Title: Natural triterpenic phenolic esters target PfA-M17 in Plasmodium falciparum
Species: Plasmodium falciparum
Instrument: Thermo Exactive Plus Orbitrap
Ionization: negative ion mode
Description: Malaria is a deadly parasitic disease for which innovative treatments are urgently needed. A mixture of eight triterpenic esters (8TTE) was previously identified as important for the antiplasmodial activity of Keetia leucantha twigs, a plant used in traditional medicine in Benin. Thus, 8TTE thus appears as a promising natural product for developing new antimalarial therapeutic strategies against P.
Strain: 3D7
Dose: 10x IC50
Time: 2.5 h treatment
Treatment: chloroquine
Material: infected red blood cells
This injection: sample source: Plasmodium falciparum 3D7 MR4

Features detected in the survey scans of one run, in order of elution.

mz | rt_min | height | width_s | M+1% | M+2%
710.531 | 20.21 | 6.8e5 | 4 | - | -
567.436 | 20.21 | 6.6e5 | 10 | - | -
469.436 | 20.21 | 6.5e5 | 11 | - | -
312.181 | 20.21 | 6.3e5 | 25 | - | -
411.358 | 20.22 | 3.2e6 | 6 | 26 | -
455.311 | 20.22 | 1.3e6 | 27 | - | -
553.421 | 20.22 | 5.8e5 | 4 | - | -
270.207 | 20.23 | 4.3e6 | 7 | 17 | -
429.295 | 20.24 | 3.9e6 | 8 | 23 | 20
465.368 | 20.24 | 3.3e6 | 5 | 30 | -
405.251 | 20.24 | 2.3e6 | 8 | 21 | -
380.243 | 20.24 | 1.7e6 | 5 | 25 | -
326.222 | 20.24 | 1.3e6 | 2 | 27 | -
398.290 | 20.24 | 8.9e5 | 30 | - | -
330.264 | 20.24 | 7.7e5 | 6 | - | -
422.290 | 20.24 | 7.1e5 | 7 | - | -
398.254 | 20.25 | 4.0e6 | 10 | 26 | -
408.274 | 20.25 | 2.9e6 | 5 | 25 | -
401.301 | 20.25 | 2.7e6 | 8 | 27 | -
412.269 | 20.25 | 2.0e6 | 6 | 24 | -
437.301 | 20.25 | 1.6e6 | 54 | 26 | -
361.249 | 20.25 | 1.3e6 | 11 | - | -
413.337 | 20.25 | 9.8e5 | 8 | 25 | -
277.228 | 20.25 | 8.0e5 | 4 | - | -
497.322 | 20.25 | 7.6e5 | 6 | - | -
447.322 | 20.25 | 6.8e5 | 6 | - | -
533.431 | 20.26 | 2.1e6 | 4 | 35 | -
416.264 | 20.26 | 1.8e6 | 8 | 22 | -
310.238 | 20.26 | 1.4e6 | 6 | 16 | -
537.426 | 20.26 | 1.0e6 | 4 | - | -
493.363 | 20.26 | 8.8e5 | 7 | - | -
515.332 | 20.26 | 6.8e5 | 8 | - | -
511.410 | 20.26 | 6.7e5 | 3 | - | -
549.426 | 20.26 | 5.9e5 | 4 | - | -
335.233 | 20.27 | 5.0e6 | 5 | 21 | -
354.264 | 20.27 | 4.3e6 | 7 | 23 | -
309.254 | 20.27 | 3.9e6 | 5 | 19 | -
350.233 | 20.27 | 3.7e6 | 6 | 22 | -
349.249 | 20.27 | 1.6e6 | 27 | 21 | -
447.334 | 20.27 | 1.1e6 | 7 | 31 | 32
407.248 | 20.27 | 7.0e5 | 7 | - | -
302.188 | 20.28 | 4.3e6 | 5 | 18 | 34
345.230 | 20.28 | 4.0e6 | 4 | 16 | 28
371.254 | 20.28 | 2.5e6 | 8 | 21 | -
473.277 | 20.28 | 2.1e6 | 6 | 26 | 30
469.327 | 20.28 | 1.8e6 | 13 | 23 | -
296.222 | 20.28 | 1.6e6 | 14 | 17 | -
360.252 | 20.28 | 6.2e5 | 4 | - | -
335.210 | 20.29 | 3.3e6 | 5 | 17 | 36
387.285 | 20.29 | 2.1e6 | 7 | 21 | 11
471.379 | 20.29 | 1.6e6 | 6 | 28 | -
347.210 | 20.29 | 7.1e5 | 4 | - | -
491.288 | 20.29 | 6.7e5 | 9 | - | -
444.306 | 20.29 | 6.3e5 | 6 | - | -
463.317 | 20.30 | 3.5e6 | 6 | 28 | -
439.272 | 20.30 | 1.3e6 | 4 | 23 | 32
401.264 | 20.31 | 8.7e5 | 6 | - | -
334.238 | 20.32 | 1.4e6 | 9 | 25 | -
703.455 | 20.32 | 5.8e5 | 4 | - | -
619.434 | 20.32 | 5.2e6 | 4 | 35 | -
353.316 | 20.32 | 7.2e5 | 7 | - | -
434.290 | 20.32 | 7.0e5 | 6 | - | -
326.305 | 20.33 | 2.6e6 | 46 | - | -
435.285 | 20.33 | 2.3e6 | 8 | 26 | -
263.165 | 20.33 | 1.6e6 | 11 | - | -
329.244 | 20.33 | 1.4e6 | 6 | 18 | -
568.540 | 20.33 | 9.5e5 | 7 | 36 | -
410.301 | 20.34 | 7.5e5 | 6 | - | -
443.384 | 20.34 | 6.4e5 | 6 | - | -
433.246 | 20.35 | 1.3e6 | 5 | - | -
262.181 | 20.36 | 3.2e6 | 5 | 18 | -
466.364 | 20.36 | 1.2e6 | 6 | 34 | -
467.300 | 20.36 | 6.5e5 | 4 | - | -
353.280 | 20.37 | 5.5e6 | 11 | 24 | -
297.254 | 20.37 | 4.6e6 | 4 | 17 | -
333.230 | 20.37 | 4.3e6 | 5 | - | -
335.228 | 20.37 | 1.5e6 | 5 | 21 | -
407.279 | 20.37 | 1.1e6 | 4 | 21 | -
331.259 | 20.37 | 7.0e5 | 5 | - | -
461.301 | 20.38 | 1.5e6 | 10 | 30 | -
368.199 | 20.38 | 8.2e5 | 4 | - | -
332.223 | 20.39 | 5.2e6 | 6 | 12 | -
340.212 | 20.39 | 2.2e6 | 18 | 22 | -
568.468 | 20.39 | 9.8e5 | 4 | 37 | -
553.421 | 20.39 | 9.0e5 | 4 | 36 | -
375.241 | 20.40 | 2.1e6 | 5 | 21 | 26
465.296 | 20.40 | 1.7e6 | 6 | 27 | -
610.478 | 20.40 | 1.1e6 | 4 | 36 | -
624.494 | 20.40 | 1.1e6 | 4 | 36 | -
297.152 | 20.40 | 1.1e6 | 7 | - | -
640.489 | 20.40 | 9.4e5 | 4 | 36 | -
288.217 | 20.40 | 9.3e5 | 10 | - | -
375.235 | 20.40 | 8.7e5 | 6 | - | -
279.243 | 20.40 | 7.9e5 | 4 | - | -
437.337 | 20.41 | 2.4e6 | 5 | 27 | -
376.231 | 20.41 | 2.0e6 | 5 | 28 | 12
308.222 | 20.41 | 1.4e6 | 6 | 22 | -
347.233 | 20.41 | 9.8e5 | 5 | 22 | -
331.228 | 20.41 | 6.1e5 | 4 | - | -
570.447 | 20.42 | 7.7e5 | 4 | 32 | -
364.260 | 20.42 | 5.7e5 | 5 | - | -
400.269 | 20.43 | 6.6e5 | 10 | - | -
265.180 | 20.43 | 5.7e5 | 8 | - | -
336.254 | 20.44 | 9.6e5 | 26 | 22 | -
447.335 | 20.44 | 6.5e5 | 8 | 27 | -
375.264 | 20.46 | 2.4e6 | 5 | 25 | -
415.353 | 20.46 | 6.1e5 | 6 | - | -
405.311 | 20.46 | 6.0e5 | 33 | - | -
343.296 | 20.46 | 3.5e6 | 5 | 21 | -
481.400 | 20.47 | 3.3e6 | 7 | 32 | -
368.243 | 20.47 | 3.2e6 | 6 | 21 | -
267.207 | 20.47 | 2.2e6 | 7 | 15 | -
346.201 | 20.47 | 9.5e5 | 6 | 25 | -
397.306 | 20.48 | 3.8e6 | 6 | 23 | -
407.290 | 20.48 | 2.5e6 | 6 | 27 | -
320.222 | 20.48 | 1.7e6 | 7 | 20 | -
250.180 | 20.48 | 1.4e6 | 11 | 17 | -
467.311 | 20.48 | 1.2e6 | 8 | 25 | -
393.348 | 20.48 | 1.1e6 | 5 | 28 | -
537.389 | 20.48 | 7.1e5 | 12 | 30 | -
425.337 | 20.49 | 3.2e6 | 5 | 27 | -
373.262 | 20.49 | 1.4e6 | 6 | 19 | 31
414.333 | 20.50 | 2.7e6 | 5 | 26 | -
354.312 | 20.50 | 1.3e6 | 5 | 19 | -
427.236 | 20.50 | 7.1e5 | 4 | - | -
428.264 | 20.50 | 5.8e5 | 10 | - | -
340.248 | 20.51 | 4.8e6 | 12 | 21 | -
302.233 | 20.51 | 3.7e6 | 5 | 16 | -
365.280 | 20.51 | 3.0e6 | 6 | 23 | -
390.289 | 20.51 | 2.2e6 | 4 | - | -
414.297 | 20.51 | 2.2e6 | 7 | 18 | -
298.238 | 20.51 | 1.3e6 | 7 | 16 | -
401.257 | 20.51 | 1.3e6 | 6 | 18 | 31
422.290 | 20.51 | 1.1e6 | 10 | 27 | -
371.327 | 20.51 | 9.4e5 | 5 | 23 | -
320.199 | 20.51 | 7.3e5 | 5 | - | -
447.306 | 20.51 | 6.9e5 | 8 | - | -
392.286 | 20.51 | 6.8e5 | 5 | - | -
410.290 | 20.51 | 6.0e5 | 6 | - | -
523.374 | 20.54 | 4.8e6 | 5 | 29 | 5
349.249 | 20.54 | 2.7e6 | 6 | 23 | -
455.421 | 20.54 | 1.8e6 | 11 | 31 | -
346.238 | 20.54 | 6.1e5 | 6 | - | -
479.311 | 20.55 | 9.0e5 | 27 | - | -
281.223 | 20.55 | 7.8e5 | 7 | - | -
535.374 | 20.55 | 6.3e5 | 6 | - | -
269.211 | 20.56 | 1.0e6 | 6 | 22 | -
254.248 | 20.56 | 9.4e5 | 5 | - | -
419.291 | 20.57 | 1.7e6 | 22 | 22 | -
676.160 | 20.57 | 1.2e6 | 10 | - | -
389.280 | 20.57 | 7.9e5 | 6 | 31 | -
346.259 | 20.58 | 4.5e6 | 10 | 20 | -
416.264 | 20.58 | 1.4e6 | 7 | 27 | -
477.332 | 20.58 | 8.8e5 | 7 | 25 | -
431.311 | 20.58 | 6.2e5 | 7 | - | -
307.238 | 20.59 | 1.1e6 | 5 | - | -
454.327 | 20.59 | 8.6e5 | 6 | 29 | -
366.264 | 20.59 | 8.5e5 | 15 | - | -
414.313 | 20.59 | 5.7e5 | 6 | - | -
378.337 | 20.60 | 8.0e5 | 6 | 26 | -
491.348 | 20.60 | 6.0e5 | 7 | - | -
309.173 | 20.61 | 1.3e6 | 5 | - | -
407.267 | 20.61 | 5.7e5 | 8 | - | -
401.301 | 20.61 | 2.6e6 | 7 | 23 | -
453.332 | 20.61 | 2.4e6 | 15 | 26 | -
355.296 | 20.61 | 2.1e6 | 11 | 20 | -
316.248 | 20.61 | 5.9e5 | 5 | - | -
461.322 | 20.61 | 5.7e5 | 5 | - | -
331.238 | 20.62 | 6.7e5 | 6 | - | -
385.342 | 20.63 | 3.7e6 | 4 | 25 | -
370.259 | 20.63 | 2.6e6 | 6 | 21 | -
383.291 | 20.63 | 2.4e6 | 14 | - | -
403.236 | 20.63 | 1.2e6 | 7 | 22 | 34
476.384 | 20.63 | 1.1e6 | 6 | 28 | -
447.359 | 20.63 | 8.4e5 | 7 | 27 | -
511.374 | 20.63 | 6.5e5 | 15 | - | -
427.280 | 20.64 | 5.3e6 | 6 | 24 | 11
389.257 | 20.64 | 3.0e6 | 6 | 18 | 34
449.301 | 20.64 | 1.8e6 | 6 | 31 | -
252.160 | 20.64 | 1.2e6 | 6 | 17 | -
483.342 | 20.65 | 5.5e6 | 8 | 28 | 4
353.280 | 20.65 | 4.3e6 | 6 | 24 | -
302.233 | 20.65 | 1.9e6 | 4 | 19 | -
459.298 | 20.65 | 1.2e6 | 16 | - | -
321.254 | 20.65 | 7.7e5 | 6 | 19 | -
406.236 | 20.65 | 7.3e5 | 6 | - | -
415.316 | 20.66 | 3.2e6 | 16 | 24 | -
348.253 | 20.66 | 2.8e6 | 7 | 22 | -
452.384 | 20.66 | 1.6e6 | 6 | 26 | -
443.311 | 20.66 | 7.3e5 | 13 | - | -
388.225 | 20.67 | 1.1e6 | 6 | 20 | 35
455.384 | 20.68 | 4.2e6 | 6 | 26 | -
361.262 | 20.68 | 4.0e6 | 6 | 20 | 31
325.285 | 20.68 | 3.1e6 | 5 | 19 | -
445.306 | 20.68 | 1.1e6 | 6 | 23 | -
413.337 | 20.68 | 1.0e6 | 6 | 24 | -
440.300 | 20.68 | 6.8e5 | 6 | - | -
284.222 | 20.69 | 5.3e6 | 6 | 18 | -
386.290 | 20.69 | 4.0e6 | 6 | 23 | -
523.374 | 20.70 | 4.7e6 | 6 | 29 | 5
311.168 | 20.72 | 2.0e6 | 8 | 19 | -
387.285 | 20.72 | 1.5e6 | 7 | 17 | 26
271.227 | 20.72 | 1.0e6 | 6 | 17 | -
262.180 | 20.73 | 1.9e6 | 5 | 17 | -
256.191 | 20.73 | 1.2e6 | 6 | 16 | -
357.239 | 20.74 | 2.0e6 | 5 | 19 | -
379.296 | 20.74 | 7.7e5 | 18 | 25 | -
379.259 | 20.75 | 1.0e6 | 7 | 22 | -
439.280 | 20.75 | 9.6e5 | 6 | 26 | -
353.199 | 20.75 | 6.8e5 | 5 | - | -
354.264 | 20.76 | 2.2e6 | 8 | 21 | -
471.379 | 20.76 | 9.8e5 | 7 | 31 | -
447.334 | 20.76 | 6.6e5 | 6 | 23 | -
451.353 | 20.76 | 6.5e5 | 10 | 35 | -
439.316 | 20.77 | 3.1e6 | 11 | 26 | -
466.364 | 20.77 | 1.0e6 | 5 | 28 | -
353.316 | 20.77 | 7.1e5 | 7 | - | -
399.322 | 20.78 | 4.5e6 | 15 | 24 | -
352.248 | 20.79 | 2.5e6 | 6 | 21 | -
322.238 | 20.79 | 1.4e6 | 10 | 22 | -
363.264 | 20.79 | 6.8e5 | 17 | 21 | -
485.277 | 20.79 | 6.3e5 | 6 | 29 | 32
269.223 | 20.80 | 5.1e6 | 7 | 15 | -
449.301 | 20.80 | 2.5e6 | 5 | 28 | -
264.196 | 20.80 | 1.8e6 | 6 | 17 | -
447.306 | 20.80 | 1.4e6 | 10 | - | -
403.295 | 20.80 | 1.2e6 | 9 | 26 | -
635.451 | 20.80 | 1.1e6 | 35 | 42 | -
373.306 | 20.80 | 8.4e5 | 6 | 19 | -
321.231 | 20.80 | 7.2e5 | 4 | - | -
596.572 | 20.80 | 6.5e5 | 5 | 40 | -
293.186 | 20.80 | 6.4e5 | 5 | - | -
380.280 | 20.82 | 9.6e5 | 7 | 25 | -
390.264 | 20.83 | 2.5e6 | 5 | 23 | -
481.400 | 20.83 | 2.4e6 | 6 | 30 | -
413.374 | 20.83 | 9.8e5 | 9 | 28 | -
397.226 | 20.83 | 5.8e5 | 4 | - | -
448.305 | 20.83 | 5.7e5 | 4 | - | -
337.285 | 20.84 | 2.4e6 | 15 | 20 | -
373.262 | 20.84 | 1.4e6 | 7 | 18 | 30
414.285 | 20.84 | 9.1e5 | 15 | 24 | -
359.254 | 20.85 | 4.8e6 | 5 | 20 | -
481.327 | 20.85 | 3.1e6 | 5 | 27 | -
455.348 | 20.85 | 1.4e6 | 10 | 30 | 27
457.283 | 20.85 | 9.6e5 | 5 | 27 | 30
526.457 | 20.85 | 8.4e5 | 15 | 32 | -
445.306 | 20.86 | 1.6e6 | 5 | 26 | -
392.244 | 20.86 | 6.1e5 | 6 | - | -
458.314 | 20.87 | 6.2e5 | 10 | - | -
404.268 | 20.88 | 1.7e6 | 5 | 21 | 34
469.327 | 20.88 | 1.7e6 | 15 | 26 | -
456.343 | 20.88 | 7.0e5 | 7 | 24 | -
412.269 | 20.89 | 4.0e6 | 5 | 23 | -
469.363 | 20.90 | 2.2e6 | 7 | 27 | -
359.291 | 20.90 | 5.7e5 | 9 | - | -
407.327 | 20.91 | 2.1e6 | 19 | 25 | -
258.207 | 20.91 | 1.8e6 | 5 | 17 | -
451.317 | 20.91 | 1.6e6 | 21 | 26 | -
453.332 | 20.92 | 3.2e6 | 7 | 28 | -
453.369 | 20.92 | 1.5e6 | 11 | 27 | -
761.579 | 20.92 | 1.4e6 | 65 | 46 | -
404.304 | 20.92 | 1.1e6 | 6 | - | -
482.359 | 20.92 | 8.7e5 | 8 | 25 | -
368.327 | 20.92 | 8.5e5 | 5 | 23 | -
740.589 | 20.92 | 8.1e5 | 4 | 39 | -
653.521 | 20.92 | 5.9e5 | 6 | 36 | -
477.315 | 20.92 | 2.3e6 | 5 | 22 | -
407.267 | 20.92 | 1.8e6 | 5 | 22 | 30
743.588 | 20.92 | 1.7e6 | 3 | 42 | -
432.311 | 20.92 | 1.5e6 | 5 | - | -
476.318 | 20.92 | 1.2e6 | 5 | - | -
444.307 | 20.92 | 5.8e5 | 8 | - | -
779.624 | 20.93 | 8.9e5 | 4 | 52 | -
342.264 | 20.94 | 2.9e6 | 5 | 19 | -
334.238 | 20.94 | 2.8e6 | 6 | 22 | -
429.332 | 20.94 | 2.7e6 | 6 | 24 | -
363.241 | 20.94 | 6.3e5 | 11 | - | -
443.303 | 20.95 | 2.0e6 | 7 | - | -
443.384 | 20.95 | 1.8e6 | 5 | 28 | -
656.520 | 20.95 | 1.3e6 | 3 | 41 | -
373.270 | 20.95 | 7.7e5 | 6 | - | -
430.280 | 20.96 | 2.9e6 | 5 | 25 | -
357.275 | 20.96 | 1.7e6 | 6 | - | -
692.556 | 20.96 | 6.6e5 | 3 | 46 | -
346.240 | 20.97 | 3.5e6 | 5 | 18 | 6
390.247 | 20.97 | 3.0e6 | 5 | 12 | -
389.250 | 20.97 | 1.5e6 | 5 | 15 | 23
569.452 | 20.97 | 7.7e5 | 4 | 35 | -
345.243 | 20.97 | 6.2e5 | 4 | - | -
483.379 | 20.98 | 1.3e6 | 6 | 32 | -
435.285 | 20.98 | 9.0e5 | 6 | 27 | 49
250.144 | 20.98 | 7.6e5 | 5 | - | -
626.509 | 21.00 | 2.3e6 | 4 | 38 | -
376.261 | 21.00 | 1.3e6 | 5 | - | -
461.322 | 21.00 | 6.3e5 | 8 | 25 | 21
262.180 | 21.00 | 6.1e5 | 7 | - | -
343.259 | 21.01 | 2.3e6 | 7 | - | -
269.223 | 21.01 | 1.3e6 | 5 | 15 | -
324.254 | 21.02 | 6.6e5 | 7 | - | -
325.183 | 21.03 | 2.0e6 | 7 | 18 | -
568.431 | 21.03 | 1.3e6 | 5 | 31 | -
499.374 | 21.03 | 8.4e5 | 7 | 26 | -
390.289 | 21.03 | 5.7e5 | 6 | - | -
512.442 | 21.04 | 5.9e5 | 24 | 32 | -
625.525 | 21.07 | 1.5e6 | 5 | 37 | -
369.311 | 21.07 | 6.6e5 | 6 | 23 | -
496.374 | 21.07 | 5.9e5 | 9 | 23 | -
465.332 | 21.07 | 4.3e6 | 6 | 27 | 4
399.358 | 21.07 | 1.6e6 | 9 | 26 | -
343.296 | 21.07 | 1.2e6 | 5 | 21 | -
336.254 | 21.07 | 1.1e6 | 6 | 22 | -
432.383 | 21.08 | 2.0e6 | 6 | 33 | -
388.266 | 21.08 | 6.2e5 | 6 | - | -
334.238 | 21.09 | 2.9e6 | 6 | 21 | -
567.484 | 21.09 | 2.5e6 | 4 | 33 | -
389.263 | 21.09 | 1.2e6 | 6 | 18 | -
319.215 | 21.09 | 1.2e6 | 5 | 14 | 30
568.468 | 21.09 | 7.8e5 | 5 | 38 | -
344.258 | 21.10 | 1.3e6 | 6 | 18 | 83
621.530 | 21.10 | 1.3e6 | 4 | 36 | -
373.262 | 21.11 | 3.0e6 | 6 | 41 | 37
357.311 | 21.11 | 1.8e6 | 6 | 21 | -
544.267 | 21.11 | 1.1e6 | 5 | 28 | -
417.332 | 21.11 | 9.9e5 | 6 | 24 | -
387.322 | 21.12 | 6.3e5 | 5 | - | -
520.266 | 21.13 | 7.6e5 | 6 | 26 | -
367.296 | 21.14 | 1.2e6 | 6 | 23 | -
568.504 | 21.14 | 9.9e5 | 10 | - | -
475.391 | 21.15 | 2.2e6 | 5 | 26 | -
401.337 | 21.15 | 8.7e5 | 6 | 23 | -
457.363 | 21.15 | 6.2e5 | 8 | 26 | -
399.322 | 21.16 | 2.3e6 | 7 | 24 | -
519.398 | 21.16 | 6.1e5 | 5 | 24 | -
469.363 | 21.17 | 4.1e6 | 11 | 27 | 4
384.275 | 21.17 | 2.9e6 | 5 | 24 | -
337.285 | 21.17 | 2.3e6 | 8 | 22 | -
425.301 | 21.18 | 4.8e6 | 5 | 24 | 4
365.280 | 21.18 | 1.8e6 | 5 | 23 | -
528.473 | 21.18 | 8.3e5 | 6 | 30 | -
355.296 | 21.19 | 5.3e6 | 6 | 21 | -
332.224 | 21.19 | 7.2e5 | 5 | - | -
391.273 | 21.20 | 2.6e6 | 6 | 21 | 34
369.275 | 21.20 | 2.4e6 | 7 | 22 | -
429.296 | 21.20 | 1.5e6 | 6 | 23 | -
445.319 | 21.20 | 1.2e6 | 8 | 25 | 29
485.358 | 21.20 | 1.0e6 | 11 | 26 | -
405.251 | 21.21 | 5.7e5 | 6 | - | -
263.164 | 21.23 | 4.2e6 | 6 | 17 | -
486.390 | 21.23 | 1.5e6 | 27 | - | -
311.222 | 21.23 | 6.5e5 | 5 | - | -
376.261 | 21.23 | 3.8e6 | 5 | 23 | 35
430.280 | 21.23 | 2.0e6 | 6 | 23 | -
443.384 | 21.23 | 1.2e6 | 6 | 29 | -
377.280 | 21.23 | 7.9e5 | 7 | 24 | -
630.176 | 21.26 | 1.2e6 | 9 | 38 | -
644.191 | 21.26 | 1.0e6 | 9 | 38 | -
399.358 | 21.26 | 9.6e5 | 5 | 26 | -
745.500 | 21.26 | 9.5e5 | 38 | 40 | -
760.511 | 21.26 | 6.1e5 | 71 | 46 | -
773.531 | 21.27 | 1.7e6 | 35 | 48 | -
443.303 | 21.27 | 1.5e6 | 5 | 28 | 32
672.186 | 21.27 | 1.4e6 | 11 | 45 | -
790.123 | 21.27 | 7.5e5 | 15 | - | -
861.547 | 21.27 | 5.7e5 | 11 | 47 | -
393.311 | 21.28 | 7.4e5 | 9 | 23 | -
468.379 | 21.29 | 6.1e5 | 9 | 29 | -
465.332 | 21.30 | 3.1e6 | 6 | 27 | -
337.205 | 21.30 | 9.8e5 | 5 | 20 | -
368.280 | 21.31 | 7.4e5 | 12 | - | -
470.358 | 21.31 | 6.0e5 | 7 | 27 | -
433.307 | 21.32 | 1.1e6 | 6 | 22 | -
468.332 | 21.32 | 6.3e5 | 7 | 25 | -
319.227 | 21.33 | 2.8e6 | 8 | 21 | -
399.285 | 21.33 | 1.7e6 | 7 | 23 | -
334.239 | 21.33 | 1.3e6 | 6 | 12 | -
407.267 | 21.34 | 8.9e5 | 5 | 18 | 31
571.287 | 21.35 | 1.5e6 | 5 | 30 | -
404.304 | 21.35 | 1.4e6 | 5 | - | -
431.311 | 21.35 | 1.4e6 | 6 | 20 | -
427.316 | 21.35 | 1.3e6 | 13 | 26 | -
425.301 | 21.36 | 2.1e6 | 6 | 25 | -
597.303 | 21.36 | 1.4e6 | 6 | 33 | -
428.348 | 21.36 | 1.1e6 | 5 | 25 | -
339.199 | 21.37 | 8.7e5 | 8 | 21 | -
411.358 | 21.37 | 7.2e5 | 8 | 26 | 21
474.395 | 21.38 | 1.1e6 | 7 | - | -
475.391 | 21.39 | 3.9e6 | 7 | 27 | 4
526.457 | 21.39 | 1.7e6 | 10 | 32 | -
373.262 | 21.39 | 9.3e5 | 6 | 20 | -
519.398 | 21.39 | 6.4e5 | 7 | - | -
397.306 | 21.39 | 4.9e6 | 8 | 24 | 3
407.327 | 21.39 | 2.4e6 | 5 | 28 | -
441.332 | 21.39 | 1.5e6 | 6 | 25 | -
423.321 | 21.40 | 3.1e6 | 7 | 25 | -
522.282 | 21.40 | 2.2e6 | 6 | 27 | -
439.353 | 21.40 | 6.1e5 | 6 | 26 | -
412.317 | 21.41 | 9.0e5 | 5 | 21 | -
769.676 | 21.42 | 2.1e6 | 4 | 52 | 14
495.342 | 21.42 | 1.3e6 | 6 | 31 | -
401.337 | 21.42 | 8.4e5 | 6 | 24 | -
